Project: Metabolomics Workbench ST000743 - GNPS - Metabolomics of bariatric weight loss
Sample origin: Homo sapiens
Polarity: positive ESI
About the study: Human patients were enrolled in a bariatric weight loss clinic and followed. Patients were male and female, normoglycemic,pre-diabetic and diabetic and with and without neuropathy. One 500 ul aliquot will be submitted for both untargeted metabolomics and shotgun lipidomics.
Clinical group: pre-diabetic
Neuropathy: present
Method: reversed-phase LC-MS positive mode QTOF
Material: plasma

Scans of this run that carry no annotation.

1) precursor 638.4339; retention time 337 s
638.432 : 661
621.308 : 1000
565.249 : 156
509.185 : 191
453.122 : 25
335.174 : 34
279.116 : 27
271.203 : 35
223.048 : 26
88.113 : 130

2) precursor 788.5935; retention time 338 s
788.591 : 322
730.537 : 1000
184.073 : 111

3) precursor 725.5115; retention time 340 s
666.483 : 1000
542.491 : 542
520.513 : 26

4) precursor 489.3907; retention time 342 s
489.396 : 1000
472.409 : 22
429.373 : 580
401.378 : 25
383.365 : 36
373.309 : 26
364.361 : 18
359.294 : 19
345.285 : 37
331.274 : 23
317.285 : 13
317.251 : 20
289.215 : 26
233.151 : 29
191.140 : 22
177.092 : 122
165.093 : 33
159.081 : 12
149.094 : 29
137.099 : 18
131.085 : 30
123.118 : 15

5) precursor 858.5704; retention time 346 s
841.544 : 29
800.578 : 1000
799.516 : 28
798.511 : 28
766.591 : 111
758.579 : 161
757.560 : 890
756.600 : 28
756.540 : 253
703.567 : 27
675.475 : 35
673.457 : 26
580.533 : 42
579.513 : 48
544.341 : 187
544.321 : 41
476.294 : 29
262.050 : 149
185.070 : 30
184.076 : 297
59.064 : 48

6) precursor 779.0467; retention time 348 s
758.582 : 35
758.551 : 77
756.553 : 82
743.638 : 34
726.561 : 38
720.490 : 118
720.461 : 217
720.153 : 34
719.466 : 1000
596.509 : 27
596.471 : 267
595.473 : 733
573.508 : 27
573.484 : 149
524.318 : 48
465.220 : 27
185.076 : 38
184.073 : 274
146.983 : 139
86.097 : 27

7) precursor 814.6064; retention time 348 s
814.604 : 285
756.556 : 1000
184.074 : 109

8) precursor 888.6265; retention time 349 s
888.619 : 321
830.567 : 1000
757.574 : 22
628.541 : 187
627.534 : 22
184.072 : 79

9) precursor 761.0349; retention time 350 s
761.036 : 707
703.571 : 1000
682.451 : 21
632.915 : 35
597.504 : 25
524.314 : 36
478.325 : 27
184.074 : 197

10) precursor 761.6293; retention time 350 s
761.625 : 204
703.576 : 1000
184.073 : 211

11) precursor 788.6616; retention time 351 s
780.552 : 103
730.539 : 340
728.569 : 69
717.582 : 45
703.568 : 231
647.504 : 892
603.535 : 70
577.515 : 67
184.073 : 1000
86.097 : 75

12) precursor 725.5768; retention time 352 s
666.485 : 1000
542.491 : 561

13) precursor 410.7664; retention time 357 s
410.763 : 281
369.354 : 33
345.217 : 88
319.195 : 1000
317.179 : 65
162.944 : 57
86.096 : 23

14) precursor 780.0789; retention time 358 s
778.067 : 33
721.472 : 80
720.466 : 178
597.480 : 54
596.473 : 198
595.473 : 33
184.073 : 1000

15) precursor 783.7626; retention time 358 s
781.075 : 140
521.344 : 34
520.340 : 22
503.334 : 21
185.076 : 421
184.073 : 1000
125.000 : 77
86.097 : 29

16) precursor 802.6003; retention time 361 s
744.553 : 1000
743.462 : 456
619.469 : 438
597.488 : 27
220.177 : 36
219.174 : 84
184.074 : 165
146.982 : 21

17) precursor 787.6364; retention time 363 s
729.589 : 1000
728.466 : 22
727.575 : 73
184.073 : 268

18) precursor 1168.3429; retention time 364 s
1168.335 : 1000
828.556 : 83
808.557 : 27
806.565 : 68
778.524 : 53
769.489 : 53
751.572 : 26
727.580 : 65
668.486 : 12

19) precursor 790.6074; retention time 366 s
732.555 : 1000
649.526 : 31
184.073 : 183

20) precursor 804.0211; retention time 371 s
801.995 : 41
784.583 : 162
783.574 : 317
782.573 : 355
758.571 : 129
745.479 : 1000
621.485 : 999
599.509 : 60
478.337 : 25
313.281 : 34
185.077 : 42
184.074 : 337
146.981 : 47

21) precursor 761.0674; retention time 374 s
758.155 : 27
186.078 : 148
185.076 : 327
184.073 : 1000
125.000 : 47

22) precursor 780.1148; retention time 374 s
778.076 : 21
760.580 : 512
759.574 : 1000
758.571 : 622
721.480 : 517
597.488 : 383
575.508 : 103
185.077 : 54
184.073 : 435
146.980 : 47

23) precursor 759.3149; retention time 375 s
757.150 : 94
497.342 : 28
496.340 : 30
185.075 : 307
184.962 : 23
184.073 : 1000
125.000 : 95
86.098 : 40

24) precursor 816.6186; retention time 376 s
816.620 : 236
758.571 : 1000
184.074 : 122

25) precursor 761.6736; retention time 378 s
759.149 : 68
187.081 : 52
186.077 : 367
185.076 : 480
184.073 : 1000
125.000 : 28

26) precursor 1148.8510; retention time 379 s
1148.842 : 776
808.591 : 85
808.563 : 32
782.597 : 21
782.552 : 21
781.553 : 530
780.550 : 1000
760.580 : 42
759.568 : 375
758.569 : 959
747.580 : 20
721.479 : 66
597.483 : 72
184.074 : 92

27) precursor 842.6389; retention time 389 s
842.637 : 219
784.585 : 1000
184.073 : 101

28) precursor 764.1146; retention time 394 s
756.540 : 24
705.481 : 272
623.505 : 99
579.531 : 1000
184.072 : 36

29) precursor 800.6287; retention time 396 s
742.575 : 1000
184.073 : 189

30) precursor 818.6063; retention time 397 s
818.604 : 1000
815.987 : 8
760.584 : 115
184.073 : 177

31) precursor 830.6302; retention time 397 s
772.586 : 1000
771.492 : 72
647.500 : 38
184.073 : 110

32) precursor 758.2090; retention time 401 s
740.614 : 24
185.076 : 84
184.074 : 1000
125.001 : 25

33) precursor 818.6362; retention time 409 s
810.598 : 525
786.596 : 76
760.582 : 715
506.357 : 48
184.073 : 1000

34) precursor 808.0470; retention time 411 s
788.611 : 401
787.599 : 1000
786.601 : 521
749.508 : 325
625.516 : 224
603.536 : 54
185.077 : 39
184.073 : 385

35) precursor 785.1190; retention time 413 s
783.573 : 47
761.580 : 42
760.580 : 54
625.505 : 27
601.516 : 24
185.076 : 69
184.072 : 1000
125.002 : 35
86.097 : 26

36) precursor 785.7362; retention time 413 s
784.092 : 38
184.073 : 1000
125.000 : 23

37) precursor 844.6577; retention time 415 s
844.648 : 257
786.601 : 1000
184.073 : 107

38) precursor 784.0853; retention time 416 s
185.076 : 65
184.073 : 1000
124.999 : 25

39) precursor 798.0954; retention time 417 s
798.087 : 307
788.603 : 32
787.603 : 942
786.600 : 981
750.516 : 93
749.512 : 109
626.520 : 60
625.513 : 92
603.532 : 27
502.326 : 29
185.076 : 85
184.073 : 1000
124.999 : 24

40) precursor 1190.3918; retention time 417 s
1190.374 : 1000
832.567 : 26
809.590 : 107
808.584 : 859
788.611 : 31
787.597 : 175
786.603 : 825
749.521 : 30
749.500 : 21
625.520 : 53
184.074 : 80

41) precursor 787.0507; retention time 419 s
784.092 : 41
524.370 : 23
185.076 : 47
184.073 : 1000
125.000 : 59
86.097 : 26

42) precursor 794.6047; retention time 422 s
794.597 : 1000
653.551 : 512
184.073 : 157

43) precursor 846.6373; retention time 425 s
846.637 : 1000
834.598 : 9
788.609 : 109
787.606 : 17
184.072 : 109

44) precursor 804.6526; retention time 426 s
804.649 : 333
746.603 : 1000
184.073 : 115

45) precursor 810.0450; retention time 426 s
808.020 : 22
626.515 : 25
184.073 : 1000
125.000 : 21

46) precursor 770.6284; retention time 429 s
629.551 : 1000
184.074 : 305

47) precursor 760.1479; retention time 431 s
742.623 : 39
741.622 : 22
185.076 : 115
184.073 : 1000
125.000 : 37

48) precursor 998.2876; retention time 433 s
998.291 : 1000
981.569 : 20
963.281 : 17
963.254 : 58
963.208 : 35
834.592 : 19
741.210 : 10
725.155 : 10
720.549 : 16
667.167 : 8
519.151 : 15
503.109 : 68
445.118 : 104
429.094 : 115
415.030 : 33
371.101 : 141
355.071 : 135
341.018 : 38
297.081 : 14
281.049 : 59
266.995 : 9
223.058 : 11

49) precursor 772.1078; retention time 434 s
762.591 : 44
759.632 : 23
631.558 : 72
630.549 : 69
185.076 : 50
184.074 : 1000
125.001 : 25

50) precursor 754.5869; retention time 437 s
736.553 : 124
613.550 : 999
612.545 : 103
611.537 : 70
486.287 : 61
485.291 : 97
484.288 : 48
394.299 : 429
393.297 : 719
392.293 : 486
363.281 : 684
362.278 : 1000
361.275 : 661
308.303 : 61
307.300 : 37
295.320 : 39
294.315 : 34
270.227 : 37
269.228 : 31
203.180 : 51

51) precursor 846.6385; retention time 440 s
846.649 : 503
788.615 : 1000
184.073 : 130

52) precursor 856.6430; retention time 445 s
856.643 : 1000
853.922 : 6
798.630 : 192
797.622 : 7
796.636 : 13
184.072 : 107

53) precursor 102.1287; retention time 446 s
102.129 : 1000
61.067 : 25
60.083 : 204
60.047 : 651

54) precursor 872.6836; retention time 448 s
814.634 : 1000
184.073 : 109

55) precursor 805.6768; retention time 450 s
805.673 : 1000
803.118 : 7
796.638 : 5
747.608 : 22
746.602 : 18
746.469 : 8
664.574 : 6
622.607 : 9
622.481 : 6
185.074 : 6
184.073 : 134
143.155 : 5

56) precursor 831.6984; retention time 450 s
831.691 : 1000
813.685 : 6
773.650 : 267
185.076 : 6
184.073 : 216

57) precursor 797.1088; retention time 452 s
797.102 : 104
783.552 : 34
738.586 : 243
737.570 : 1000
736.579 : 67
723.523 : 44
656.586 : 214
656.552 : 63
655.573 : 166
614.569 : 127
614.524 : 51
613.576 : 611
612.576 : 111
612.557 : 41
185.076 : 77
184.074 : 870

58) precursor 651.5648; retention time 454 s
651.567 : 1000
633.617 : 143
266.277 : 8
59.064 : 128

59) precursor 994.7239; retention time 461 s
934.636 : 1000
933.610 : 96
836.641 : 68
831.519 : 45
830.555 : 91
813.704 : 22
813.678 : 90
810.653 : 105
304.021 : 82

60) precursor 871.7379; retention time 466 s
871.732 : 231
813.686 : 1000
812.566 : 21
184.073 : 138
